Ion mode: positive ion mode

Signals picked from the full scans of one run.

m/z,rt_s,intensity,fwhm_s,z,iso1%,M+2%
532.479,1066,1.6e1,5,-,-,-
102.131,1066,1.4e1,5,-,-,-
578.562,1066,3.9e1,4,-,-,-
676.671,1066,2.9e1,3,-,-,-
587.530,1066,2.0e1,4,-,-,-
217.115,1066,2.0e1,3,-,-,-
617.582,1066,1.5e1,2,-,-,-
717.735,1066,1.0e1,3,-,-,-
594.597,1067,3.7e1,5,-,-,-
648.654,1067,3.5e1,6,-,-,-
716.684,1067,1.7e1,9,-,-,-
517.447,1067,1.3e1,2,-,-,-
443.336,1067,9.1e0,5,-,-,-
665.675,1069,3.3e1,3,-,-,-
152.953,1069,4.0e1,2,-,-,-
685.626,1069,2.1e1,5,-,-,-
473.730,1069,1.9e1,3,-,-,-
639.654,1069,1.6e1,4,-,-,-
137.970,1070,4.7e1,4,-,-,-
375.805,1070,4.7e1,4,-,-,-
124.962,1070,3.3e1,6,-,-,-
201.983,1070,2.5e1,3,-,-,-
681.605,1070,1.2e1,5,-,-,-
420.794,1070,4.6e1,4,-,-,-
520.728,1070,2.5e1,4,-,-,-
504.723,1070,2.1e1,2,-,-,-
259.891,1071,4.8e1,3,-,-,-
201.011,1071,4.2e1,8,-,-,-
139.470,1072,1.5e1,4,-,-,-
156.974,1072,4.5e1,3,-,-,-
268.899,1072,1.6e1,4,-,-,-
284.908,1073,2.7e1,4,-,-,-
102.015,1073,1.0e1,13,-,-,-
133.931,1073,4.4e1,4,-,-,-
396.751,1073,3.3e1,5,-,-,-
555.685,1073,1.3e1,5,-,-,-
607.630,1074,8.6e0,2,-,-,-
132.968,1074,7.1e0,6,-,-,-
294.866,1074,2.8e1,6,-,-,-
178.991,1074,1.4e1,7,-,-,-
187.960,1075,1.9e1,5,-,-,-
431.773,1075,1.1e1,4,-,-,-
556.698,1075,9.1e0,4,-,-,-
148.971,1075,1.3e1,5,-,-,-
160.960,1075,1.1e1,3,-,-,-
295.887,1076,1.9e1,5,-,-,-
208.425,1076,1.1e1,4,-,-,-
449.803,1077,2.5e1,4,-,-,-
127.457,1077,2.4e1,2,-,-,-
136.463,1077,1.5e1,8,-,-,-
364.800,1077,1.0e1,4,-,-,-
143.047,1077,7.2e0,4,-,-,-
362.787,1077,6.1e0,5,-,-,-
512.830,1077,4.1e1,7,-,-,-
375.795,1077,1.4e1,5,-,-,-
262.868,1078,3.2e1,4,-,-,-
144.986,1078,3.2e1,9,-,-,-
110.521,1078,3.1e1,10,-,-,-
183.983,1078,3.0e1,3,-,-,-
259.895,1078,4.0e1,6,-,-,-
146.978,1078,3.1e1,7,-,-,-
199.990,1078,2.9e1,4,-,-,-
201.005,1078,2.5e1,6,-,-,-
109.022,1078,2.2e1,8,-,-,-
467.822,1078,1.0e1,3,-,-,-
260.876,1079,3.2e1,9,1,27,-
131.968,1079,2.4e1,7,-,-,-
406.789,1079,2.3e1,6,-,-,-
598.657,1079,9.1e0,4,-,-,-
145.936,1079,4.0e1,4,-,-,-
238.373,1079,1.3e1,4,-,-,-
225.899,1079,8.1e0,4,-,-,-
256.895,1080,3.2e1,4,-,-,-
140.957,1080,2.6e1,4,-,-,-
152.994,1080,2.3e1,8,-,-,-
410.783,1080,1.9e1,4,-,-,-
138.968,1080,1.2e1,4,-,-,-
122.962,1080,7.1e0,4,-,-,-
598.636,1080,6.1e0,5,-,-,-
149.958,1080,4.9e1,6,-,-,-
271.890,1080,1.5e1,3,-,-,-
131.931,1080,1.5e1,6,-,-,-
493.718,1080,8.7e0,4,-,-,-
112.525,1080,6.1e0,5,-,-,-
318.801,1081,2.4e1,4,-,-,-
127.457,1081,2.0e1,5,-,-,-
103.962,1081,1.2e1,5,-,-,-
406.797,1081,1.9e1,7,-,-,-
257.902,1081,1.5e1,5,-,-,-
219.932,1081,7.1e0,4,-,-,-
163.981,1082,6.1e0,3,-,-,-
263.871,1082,4.3e1,13,-,-,-
218.873,1083,1.6e1,3,-,-,-
127.966,1083,1.4e1,6,-,-,-
148.982,1083,1.0e1,4,-,-,-
100.508,1083,2.0e1,4,-,-,-
361.800,1083,1.7e1,4,-,-,-
411.776,1083,5.3e0,4,-,-,-
285.895,1084,2.9e1,6,-,-,-
140.960,1084,2.6e1,8,-,-,-
